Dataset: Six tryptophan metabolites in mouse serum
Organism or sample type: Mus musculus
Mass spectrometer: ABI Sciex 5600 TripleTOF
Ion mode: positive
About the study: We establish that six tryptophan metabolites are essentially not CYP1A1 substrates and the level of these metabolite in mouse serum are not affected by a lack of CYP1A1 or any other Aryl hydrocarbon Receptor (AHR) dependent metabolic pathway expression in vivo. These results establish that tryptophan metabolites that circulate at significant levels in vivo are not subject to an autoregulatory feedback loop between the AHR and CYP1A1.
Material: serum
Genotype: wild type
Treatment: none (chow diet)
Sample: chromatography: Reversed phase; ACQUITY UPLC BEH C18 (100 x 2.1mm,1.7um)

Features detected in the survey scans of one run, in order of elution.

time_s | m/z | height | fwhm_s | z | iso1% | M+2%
484 | 990.6025 | 2.4e2 | 26 | 1 | 88 | -
484 | 998.6054 | 2.3e2 | 21 | - | - | -
484 | 981.3598 | 2.2e2 | 21 | - | - | -
484 | 815.0038 | 2.0e2 | 16 | - | - | -
484 | 920.5586 | 1.9e2 | 13 | - | - | -
484 | 953.0834 | 1.9e2 | 21 | - | - | -
484 | 922.3206 | 1.9e2 | 18 | - | - | -
484 | 879.5386 | 1.8e2 | 23 | - | - | -
484 | 966.5783 | 1.8e2 | 16 | - | - | -
487 | 994.0046 | 2.8e2 | 21 | - | - | -
487 | 814.7555 | 2.8e2 | 13 | - | - | -
487 | 991.2071 | 2.4e2 | 16 | - | - | -
487 | 871.3385 | 1.7e2 | 16 | - | - | -
487 | 938.3742 | 1.6e2 | 23 | - | - | -
487 | 990.2005 | 1.4e2 | 36 | - | - | -
490 | 981.1043 | 4.1e2 | 18 | 2 | 75 | -
490 | 971.5864 | 3.9e2 | 31 | - | - | -
490 | 898.0576 | 3.7e2 | 23 | 2 | 58 | -
490 | 416.9944 | 3.7e2 | 18 | - | - | -
490 | 960.5861 | 3.5e2 | 16 | - | - | -
490 | 870.0362 | 3.5e2 | 26 | 2 | 157 | -
490 | 982.1995 | 3.5e2 | 13 | - | - | -
490 | 946.3844 | 3.2e2 | 16 | - | - | -
490 | 873.5429 | 3.1e2 | 10 | - | - | -
490 | 959.7748 | 3.0e2 | 10 | - | - | -
490 | 976.5880 | 2.9e2 | 23 | - | - | -
490 | 975.5765 | 2.8e2 | 21 | - | - | -
490 | 915.7669 | 2.7e2 | 21 | - | - | -
490 | 956.5897 | 2.7e2 | 34 | - | - | -
490 | 915.5590 | 2.5e2 | 21 | - | - | -
490 | 942.5683 | 2.3e2 | 16 | 1 | 72 | -
490 | 940.5722 | 2.3e2 | 28 | - | - | -
490 | 929.5726 | 2.2e2 | 21 | - | - | -
490 | 959.5849 | 2.1e2 | 23 | - | - | -
490 | 996.8071 | 1.9e2 | 13 | - | - | -
490 | 953.7798 | 1.7e2 | 16 | - | - | -
490 | 902.1538 | 1.7e2 | 21 | - | - | -
490 | 223.0927 | 1.6e2 | 16 | - | - | -
490 | 865.5235 | 1.4e2 | 16 | - | - | -
490 | 924.1748 | 1.3e2 | 18 | - | - | -
492 | 523.3064 | 9.6e2 | 13 | - | - | -
492 | 227.1274 | 7.4e2 | 13 | - | - | -
492 | 367.0220 | 7.2e2 | 13 | - | - | -
492 | 982.6004 | 5.7e2 | 13 | - | - | -
492 | 405.2440 | 5.3e2 | 18 | - | - | -
492 | 109.1006 | 5.3e2 | 8 | - | - | -
492 | 986.8059 | 5.3e2 | 21 | - | - | -
492 | 925.3238 | 5.2e2 | 21 | 2 | 64 | -
492 | 925.5645 | 5.2e2 | 23 | 2 | 102 | -
492 | 982.3972 | 4.9e2 | 10 | - | - | -
492 | 171.1001 | 4.7e2 | 16 | - | - | -
492 | 962.9982 | 4.6e2 | 13 | - | - | -
492 | 893.7543 | 4.2e2 | 10 | - | - | -
492 | 938.5723 | 4.2e2 | 23 | - | - | -
492 | 940.7799 | 4.1e2 | 26 | - | - | -
492 | 969.5903 | 4.0e2 | 23 | - | - | -
492 | 851.5217 | 3.9e2 | 16 | - | - | -
492 | 967.9863 | 3.8e2 | 18 | - | - | -
492 | 947.5628 | 3.6e2 | 8 | - | - | -
492 | 323.0573 | 3.5e2 | 13 | - | - | -
492 | 960.1901 | 3.1e2 | 21 | - | - | -
492 | 945.5771 | 3.1e2 | 10 | - | - | -
492 | 896.5529 | 3.0e2 | 18 | - | - | -
492 | 921.5518 | 3.0e2 | 36 | - | - | -
492 | 963.1948 | 2.9e2 | 21 | - | - | -
492 | 962.3895 | 2.5e2 | 13 | - | - | -
492 | 896.1549 | 2.5e2 | 21 | - | - | -
492 | 929.9712 | 2.5e2 | 16 | - | - | -
492 | 960.3894 | 2.4e2 | 16 | - | - | -
492 | 994.5950 | 2.3e2 | 16 | 2 | 142 | -
492 | 984.6124 | 2.2e2 | 16 | - | - | -
492 | 953.0984 | 2.2e2 | 16 | - | - | -
492 | 873.7435 | 2.1e2 | 13 | - | - | -
492 | 971.3906 | 2.1e2 | 26 | - | - | -
492 | 940.1783 | 1.9e2 | 16 | - | - | -
492 | 952.5646 | 1.8e2 | 21 | - | - | -
495 | 985.5966 | 2.3e2 | 21 | - | - | -
495 | 951.5736 | 2.0e2 | 31 | - | - | -
495 | 959.9898 | 1.8e2 | 21 | - | - | -
495 | 896.3522 | 1.8e2 | 18 | - | - | -
497 | 311.1456 | 1.2e3 | 16 | - | - | -
497 | 918.5610 | 4.1e2 | 18 | - | - | -
497 | 940.3716 | 3.4e2 | 13 | - | - | -
497 | 985.0051 | 3.1e2 | 18 | - | - | -
497 | 985.4118 | 3.0e2 | 18 | - | - | -
497 | 962.7894 | 2.7e2 | 21 | - | - | -
497 | 965.5817 | 2.7e2 | 26 | - | - | -
497 | 918.3615 | 2.4e2 | 18 | - | - | -
497 | 980.3838 | 2.3e2 | 8 | - | - | -
497 | 918.7687 | 2.1e2 | 18 | - | - | -
497 | 874.1389 | 1.6e2 | 21 | - | - | -
497 | 876.5362 | 1.5e2 | 21 | - | - | -
497 | 161.0957 | 1.3e2 | 23 | - | - | -
500 | 965.9913 | 1.7e2 | 21 | - | - | -
500 | 117.9336 | 1.6e2 | 34 | - | - | -
500 | 997.5989 | 1.5e2 | 23 | - | - | -
500 | 56.0115 | 1.0e2 | 36 | - | - | -
503 | 202.2153 | 5.5e2 | 8 | - | - | -
503 | 985.2158 | 4.1e2 | 13 | - | - | -
503 | 281.1347 | 2.8e2 | 13 | - | - | -
503 | 969.2697 | 2.3e2 | 13 | - | - | -
503 | 937.5622 | 2.2e2 | 10 | - | - | -
503 | 980.5909 | 1.9e2 | 28 | - | - | -
503 | 961.5835 | 1.5e2 | 18 | - | - | -
503 | 950.1887 | 1.5e2 | 13 | - | - | -
503 | 996.9463 | 1.3e2 | 16 | - | - | -
503 | 213.1092 | 1.1e2 | 18 | - | - | -
505 | 567.3320 | 3.1e2 | 18 | - | - | -
505 | 209.1155 | 2.2e2 | 13 | - | - | -
505 | 83.9964 | 1.5e2 | 36 | - | - | -
508 | 249.1088 | 1.0e3 | 8 | - | - | -
508 | 60.0440 | 1.2e2 | 36 | - | - | -
508 | 126.9629 | 8.3e1 | 10 | - | - | -
510 | 157.1213 | 8.9e2 | 10 | - | - | -
510 | 987.9436 | 9.8e1 | 10 | - | - | -
513 | 449.2708 | 4.9e2 | 16 | - | - | -
513 | 155.1046 | 6.6e1 | 13 | - | - | -
518 | 121.1006 | 6.3e2 | 13 | - | - | -
518 | 274.9159 | 3.9e2 | 16 | - | - | -
518 | 149.0217 | 2.2e2 | 31 | - | - | -
518 | 277.1392 | 2.0e2 | 23 | - | - | -
518 | 119.0853 | 1.3e2 | 18 | - | - | -
521 | 303.0735 | 1.3e3 | 10 | - | - | -
521 | 305.0673 | 1.1e3 | 16 | - | - | -
521 | 153.0904 | 1.0e3 | 18 | - | - | -
521 | 274.9937 | 9.7e2 | 16 | - | - | -
521 | 233.5413 | 9.5e2 | 16 | - | - | -
521 | 273.9000 | 8.5e2 | 18 | - | - | -
521 | 611.3576 | 8.3e2 | 13 | - | - | -
521 | 552.2121 | 7.7e2 | 13 | - | - | -
521 | 143.1050 | 7.4e2 | 16 | - | - | -
521 | 266.1267 | 7.1e2 | 16 | - | - | -
521 | 276.0886 | 6.1e2 | 13 | - | - | -
521 | 626.1443 | 2.7e2 | 16 | - | - | -
521 | 61.0392 | 2.3e2 | 166 | - | - | -
523 | 493.2958 | 9.7e2 | 13 | - | - | -
523 | 141.9572 | 7.0e2 | 16 | - | - | -
523 | 359.1055 | 5.5e2 | 16 | - | - | -
523 | 263.1267 | 5.4e2 | 18 | - | - | -
526 | 391.2792 | 3.0e2 | 28 | - | - | -
526 | 62.8655 | 1.6e2 | 23 | - | - | -
526 | 72.9363 | 1.3e2 | 54 | - | - | -
528 | 237.1066 | 2.4e2 | 13 | - | - | -
531 | 655.3830 | 3.8e2 | 10 | - | - | -
534 | 537.3208 | 9.8e2 | 13 | 1 | 24 | -
534 | 195.0991 | 5.9e2 | 8 | - | - | -
534 | 253.1429 | 4.4e2 | 16 | - | - | -
534 | 391.2839 | 3.9e2 | 18 | 1 | 22 | -
534 | 498.2879 | 3.8e2 | 8 | - | - | -
534 | 126.9624 | 2.9e2 | 18 | - | - | -
534 | 532.3690 | 2.5e2 | 10 | - | - | -
534 | 191.1052 | 2.0e2 | 16 | - | - | -
534 | 71.9287 | 1.7e2 | 85 | - | - | -
536 | 209.1147 | 1.1e3 | 10 | - | - | -
536 | 295.1523 | 4.7e2 | 16 | - | - | -
536 | 213.1107 | 1.4e2 | 16 | - | - | -
536 | 279.0934 | 1.3e2 | 16 | - | - | -
536 | 55.0061 | 1.3e2 | 16 | - | - | -
536 | 413.2629 | 1.2e2 | 31 | - | - | -
536 | 221.1147 | 1.1e2 | 39 | - | - | -
536 | 140.0684 | 9.0e1 | 60 | - | - | -
539 | 211.0949 | 1.1e2 | 28 | - | - | -
539 | 151.1112 | 8.6e1 | 13 | - | - | -
541 | 130.9654 | 7.2e2 | 98 | - | - | -
541 | 293.1351 | 3.9e2 | 10 | - | - | -
541 | 355.1715 | 3.8e2 | 16 | - | - | -
541 | 255.1587 | 3.3e2 | 13 | - | - | -
541 | 315.1387 | 2.3e2 | 13 | - | - | -
541 | 236.1666 | 1.2e2 | 31 | - | - | -
541 | 97.9665 | 9.7e1 | 18 | - | - | -
544 | 297.1667 | 4.2e2 | 10 | - | - | -
544 | 325.1615 | 3.7e2 | 13 | - | - | -
544 | 285.1683 | 2.4e2 | 21 | - | - | -
544 | 699.4098 | 1.9e2 | 16 | - | - | -
544 | 53.0132 | 1.7e2 | 117 | - | - | -
544 | 113.9621 | 1.6e2 | 93 | - | - | -
544 | 53.8434 | 1.5e2 | 18 | - | - | -
544 | 159.9632 | 1.3e2 | 21 | - | - | -
544 | 279.1599 | 1.1e2 | 16 | - | - | -
544 | 116.0694 | 8.2e1 | 23 | - | - | -
547 | 251.1251 | 2.6e2 | 23 | - | - | -
549 | 581.3463 | 4.4e2 | 18 | 1 | 23 | -
549 | 249.1090 | 3.1e2 | 26 | - | - | -
549 | 419.2583 | 2.6e2 | 21 | - | - | -
549 | 69.9931 | 8.8e1 | 88 | - | - | -
549 | 225.1099 | 6.8e1 | 13 | - | - | -
552 | 139.1111 | 3.8e2 | 10 | - | - | -
552 | 55.0100 | 1.4e2 | 18 | - | - | -
552 | 157.1204 | 1.3e2 | 13 | - | - | -
552 | 222.1462 | 1.2e2 | 10 | - | - | -
554 | 341.1918 | 6.6e2 | 13 | - | - | -
554 | 462.2639 | 4.6e2 | 28 | - | - | -
554 | 539.2803 | 3.7e2 | 16 | - | - | -
554 | 283.1893 | 2.9e2 | 8 | - | - | -
554 | 297.1290 | 2.2e2 | 10 | - | - | -
554 | 383.2107 | 1.9e2 | 13 | - | - | -
554 | 261.1081 | 1.1e2 | 18 | - | - | -
554 | 279.1192 | 1.0e2 | 13 | - | - | -
554 | 306.1291 | 9.4e1 | 28 | - | - | -
554 | 95.0853 | 8.1e1 | 10 | - | - | -
554 | 114.0911 | 7.5e1 | 13 | - | - | -
554 | 136.1116 | 3.8e1 | 16 | - | - | -
557 | 281.1353 | 9.7e2 | 13 | 1 | 13 | -
557 | 241.1426 | 2.6e2 | 16 | - | - | -
557 | 259.1536 | 2.1e2 | 13 | - | - | -
560 | 413.1767 | 1.7e2 | 16 | - | - | -
560 | 68.9927 | 1.4e2 | 54 | - | - | -
562 | 777.8671 | 4.7e2 | 18 | - | - | -
562 | 55.0073 | 1.6e2 | 13 | - | - | -
562 | 985.5454 | 1.6e2 | 34 | - | - | -
565 | 777.9799 | 6.8e2 | 10 | - | - | -
565 | 874.9775 | 6.2e2 | 10 | - | - | -
565 | 875.2275 | 4.7e2 | 10 | - | - | -
565 | 874.8514 | 4.6e2 | 10 | - | - | -
565 | 778.0924 | 4.5e2 | 10 | - | - | -
565 | 999.9680 | 3.2e2 | 10 | - | - | -
565 | 625.3732 | 2.9e2 | 23 | - | - | -
565 | 96.9601 | 2.5e2 | 54 | - | - | -
565 | 327.1416 | 2.5e2 | 21 | - | - | -
565 | 621.4288 | 2.5e2 | 16 | - | - | -
565 | 777.6461 | 2.5e2 | 10 | - | - | -
565 | 700.2845 | 2.4e2 | 10 | - | - | -
565 | 778.3130 | 2.3e2 | 10 | - | - | -
565 | 875.4752 | 2.3e2 | 10 | - | - | -
565 | 119.0853 | 2.2e2 | 16 | - | - | -
565 | 700.1795 | 1.8e2 | 16 | - | - | -
565 | 237.1104 | 1.7e2 | 26 | - | - | -
565 | 464.2860 | 1.3e2 | 18 | - | - | -
565 | 263.1241 | 7.4e1 | 21 | - | - | -
565 | 186.2211 | 7.0e1 | 41 | - | - | -
567 | 759.5277 | 1.3e3 | 10 | - | - | -
567 | 853.7151 | 1.1e3 | 10 | - | - | -
567 | 516.2961 | 1.1e3 | 10 | 1 | 41 | -
567 | 538.2782 | 1.0e3 | 18 | - | - | -
567 | 498.2857 | 9.8e2 | 13 | 1 | 36 | 19
567 | 976.2457 | 9.0e2 | 13 | - | - | -
567 | 295.1512 | 8.6e2 | 10 | 1 | 22 | -
567 | 854.4663 | 8.6e2 | 13 | - | - | -
567 | 758.9690 | 7.7e2 | 10 | - | - | -
567 | 975.5274 | 7.7e2 | 10 | 1 | 33 | -
567 | 875.0998 | 7.0e2 | 13 | - | - | -
567 | 683.3742 | 7.0e2 | 10 | - | - | -
567 | 759.6365 | 7.0e2 | 10 | - | - | -
567 | 683.5756 | 5.7e2 | 13 | - | - | -
567 | 683.4734 | 5.6e2 | 13 | - | - | -
567 | 976.3896 | 5.2e2 | 13 | - | - | -
567 | 683.2758 | 5.0e2 | 13 | - | - | -
567 | 683.6771 | 4.0e2 | 16 | - | - | -
567 | 560.2600 | 3.5e2 | 34 | - | - | -
567 | 758.8585 | 3.1e2 | 10 | - | - | -
567 | 569.2080 | 2.8e2 | 10 | - | - | -
567 | 975.3933 | 2.7e2 | 13 | - | - | -
567 | 759.8646 | 2.6e2 | 13 | - | - | -
567 | 621.6132 | 1.8e2 | 10 | - | - | -
567 | 989.5196 | 1.8e2 | 10 | - | - | -
567 | 860.7053 | 1.6e2 | 13 | - | - | -
567 | 163.0747 | 1.1e2 | 16 | - | - | -
567 | 778.1929 | 1.0e2 | 18 | - | - | -
567 | 298.1376 | 1.0e2 | 23 | - | - | -
570 | 369.1878 | 6.6e2 | 10 | - | - | -
570 | 854.5890 | 5.1e2 | 13 | - | - | -
570 | 669.4004 | 3.6e2 | 18 | 1 | 33 | -
570 | 186.9558 | 1.3e2 | 83 | - | - | -
572 | 427.1943 | 3.8e2 | 16 | - | - | -
572 | 346.1956 | 2.2e2 | 16 | - | - | -
572 | 161.0953 | 2.0e2 | 34 | - | - | -
572 | 417.2450 | 1.8e2 | 10 | - | - | -
575 | 223.0937 | 9.4e2 | 8 | - | - | -
575 | 251.1253 | 7.9e2 | 16 | - | - | -
575 | 247.0924 | 4.2e2 | 28 | - | - | -
575 | 211.1327 | 3.2e2 | 18 | - | - | -
575 | 201.1105 | 1.6e2 | 16 | - | - | -
578 | 315.1774 | 1.5e2 | 31 | - | - | -
578 | 84.9940 | 8.1e1 | 98 | - | - | -
580 | 225.1471 | 1.1e3 | 8 | - | - | -
580 | 315.0853 | 9.6e2 | 8 | - | - | -
580 | 329.1585 | 8.2e2 | 13 | - | - | -
580 | 307.0805 | 1.4e2 | 28 | - | - | -
583 | 288.0379 | 5.8e2 | 10 | - | - | -
583 | 551.3350 | 3.4e2 | 18 | - | - | -
583 | 497.2727 | 3.3e2 | 16 | - | - | -
583 | 253.1411 | 3.2e2 | 31 | - | - | -
583 | 507.3139 | 3.1e2 | 13 | - | - | -
583 | 279.0883 | 2.0e2 | 21 | - | - | -
583 | 117.9336 | 1.9e2 | 96 | - | - | -
583 | 56.0112 | 1.8e2 | 54 | - | - | -
583 | 55.9337 | 1.0e2 | 78 | - | - | -
585 | 263.1249 | 9.0e2 | 13 | - | - | -
585 | 373.1837 | 5.0e2 | 26 | - | - | -
585 | 496.2698 | 4.8e2 | 31 | - | - | -
585 | 239.1626 | 3.1e2 | 13 | - | - | -
585 | 355.1722 | 2.6e2 | 31 | - | - | -
585 | 98.9613 | 2.1e2 | 13 | - | - | -
585 | 241.1426 | 1.9e2 | 21 | - | - | -
585 | 392.2852 | 1.6e2 | 41 | - | - | -
585 | 62.8658 | 9.5e1 | 41 | - | - | -
585 | 77.3430 | 8.6e1 | 41 | - | - | -
585 | 84.9591 | 8.5e1 | 62 | - | - | -
585 | 281.1736 | 8.2e1 | 31 | - | - | -
588 | 461.2665 | 2.1e2 | 18 | - | - | -
588 | 307.1504 | 2.1e2 | 26 | - | - | -
588 | 309.1676 | 2.0e2 | 26 | - | - | -
588 | 279.1555 | 1.6e2 | 16 | - | - | -
588 | 313.1407 | 1.4e2 | 18 | - | - | -
588 | 163.0736 | 1.4e2 | 10 | - | - | -
588 | 237.1462 | 1.3e2 | 62 | - | - | -
588 | 114.9698 | 7.9e1 | 28 | - | - | -
591 | 514.2807 | 7.8e2 | 16 | - | - | -
591 | 369.1853 | 4.4e2 | 13 | - | - | -
591 | 139.1107 | 3.8e2 | 18 | - | - | -
591 | 249.1103 | 1.0e2 | 13 | - | - | -
593 | 261.1069 | 1.1e3 | 10 | - | - | -
593 | 316.0835 | 6.9e2 | 13 | - | - | -
593 | 191.1044 | 3.3e2 | 13 | - | - | -
593 | 516.2975 | 2.4e2 | 23 | - | - | -
593 | 156.9647 | 1.1e2 | 36 | - | - | -
596 | 311.1461 | 7.1e2 | 10 | - | - | -
596 | 595.3628 | 4.5e2 | 21 | - | - | -
596 | 412.2336 | 1.8e2 | 13 | - | - | -
596 | 249.1840 | 1.4e2 | 16 | - | - | -
596 | 235.1304 | 1.3e2 | 10 | - | - | -
596 | 116.0698 | 7.4e1 | 26 | - | - | -
598 | 931.8645 | 6.8e2 | 16 | - | - | -
598 | 931.7645 | 5.7e2 | 8 | - | - | -
598 | 931.9586 | 4.7e2 | 10 | - | - | -
598 | 389.2513 | 3.7e2 | 21 | - | - | -
598 | 847.2377 | 3.2e2 | 16 | - | - | -
598 | 157.1215 | 2.4e2 | 21 | - | - | -
598 | 806.5616 | 2.4e2 | 41 | - | - | -
598 | 498.2793 | 1.8e2 | 21 | - | - | -
598 | 128.9501 | 1.4e2 | 85 | - | - | -
598 | 432.2396 | 1.1e2 | 21 | - | - | -
601 | 185.1159 | 1.2e3 | 8 | - | - | -
601 | 125.0950 | 3.7e2 | 13 | - | - | -
601 | 122.0955 | 2.6e2 | 184 | - | - | -
601 | 339.1755 | 1.8e2 | 21 | - | - | -
601 | 190.9324 | 1.2e2 | 18 | - | - | -
601 | 115.9627 | 9.3e1 | 16 | - | - | -
601 | 85.9403 | 6.2e1 | 18 | - | - | -
604 | 191.1269 | 3.6e2 | 8 | - | - | -
604 | 639.3897 | 3.2e2 | 16 | - | - | -
604 | 162.0752 | 2.9e2 | 44 | - | - | -
604 | 401.2141 | 2.6e2 | 16 | - | - | -
604 | 634.4376 | 1.8e2 | 10 | - | - | -
604 | 167.1053 | 1.6e2 | 18 | - | - | -
604 | 73.0277 | 1.2e2 | 8 | - | - | -
609 | 683.4142 | 3.0e2 | 18 | - | - | -
614 | 775.3872 | 1.2e3 | 10 | - | - | -
614 | 971.9152 | 9.4e2 | 10 | 3 | 215 | -
617 | 932.2650 | 9.9e2 | 8 | 2 | 126 | -
617 | 934.3630 | 5.8e2 | 8 | 2 | 69 | -
617 | 934.5631 | 5.6e2 | 18 | - | - | -
617 | 425.1677 | 5.2e2 | 13 | - | - | -
617 | 934.4568 | 4.7e2 | 18 | - | - | -
617 | 932.0620 | 4.4e2 | 8 | - | - | -
617 | 875.1254 | 2.8e2 | 16 | - | - | -
617 | 937.7535 | 2.1e2 | 13 | - | - | -
617 | 267.1549 | 1.8e2 | 18 | - | - | -
617 | 195.9094 | 1.6e2 | 23 | - | - | -
617 | 513.3143 | 1.5e2 | 26 | - | - | -
619 | 934.1657 | 5.9e2 | 10 | - | - | -
619 | 223.1296 | 4.9e2 | 16 | - | - | -
619 | 375.2160 | 2.4e2 | 13 | - | - | -
619 | 477.3033 | 2.0e2 | 16 | - | - | -
619 | 193.1217 | 1.6e2 | 21 | - | - | -
622 | 273.1678 | 5.5e2 | 10 | - | - | -
622 | 255.1582 | 3.1e2 | 16 | - | - | -
622 | 122.9632 | 2.0e2 | 39 | - | - | -
622 | 759.5708 | 1.9e2 | 18 | - | - | -
622 | 413.2646 | 1.8e2 | 26 | - | - | -
622 | 976.1109 | 1.4e2 | 28 | - | - | -
627 | 384.1691 | 6.6e2 | 31 | - | - | -
629 | 988.3618 | 8.1e2 | 13 | 3 | 98 | -
629 | 976.7971 | 7.5e2 | 21 | 1 | 68 | 58
629 | 988.2564 | 7.2e2 | 8 | 3 | 105 | -
629 | 988.1376 | 4.6e2 | 8 | 3 | 208 | -
629 | 980.2342 | 2.3e2 | 13 | - | - | -
632 | 976.4629 | 1.3e3 | 13 | 1 | 35 | 23
632 | 975.2444 | 1.2e3 | 21 | - | - | -
632 | 975.0239 | 1.1e3 | 16 | 3 | 122 | -
632 | 975.4697 | 1.0e3 | 10 | - | - | -
632 | 875.6244 | 9.5e2 | 13 | - | - | -
632 | 972.4698 | 9.1e2 | 16 | - | - | -
632 | 975.5805 | 7.8e2 | 13 | - | - | -
632 | 977.6818 | 5.4e2 | 18 | 1 | 53 | 86
632 | 980.3507 | 5.0e2 | 21 | - | - | -
632 | 975.8023 | 5.0e2 | 21 | - | - | -
632 | 876.1254 | 4.8e2 | 13 | - | - | -
632 | 977.1294 | 4.6e2 | 16 | 3 | 97 | -
632 | 978.0228 | 4.5e2 | 26 | 1 | 60 | -
632 | 875.4231 | 4.1e2 | 8 | - | - | -
632 | 877.7218 | 3.9e2 | 16 | - | - | -
632 | 982.7919 | 3.7e2 | 16 | - | - | -
632 | 878.1205 | 3.4e2 | 10 | - | - | -
632 | 983.4710 | 3.3e2 | 13 | - | - | -
632 | 981.0136 | 3.1e2 | 13 | - | - | -
632 | 980.7928 | 2.6e2 | 16 | - | - | -
632 | 984.1369 | 2.0e2 | 26 | - | - | -
635 | 229.1425 | 7.2e2 | 16 | - | - | -
635 | 455.2237 | 4.4e2 | 21 | - | - | -
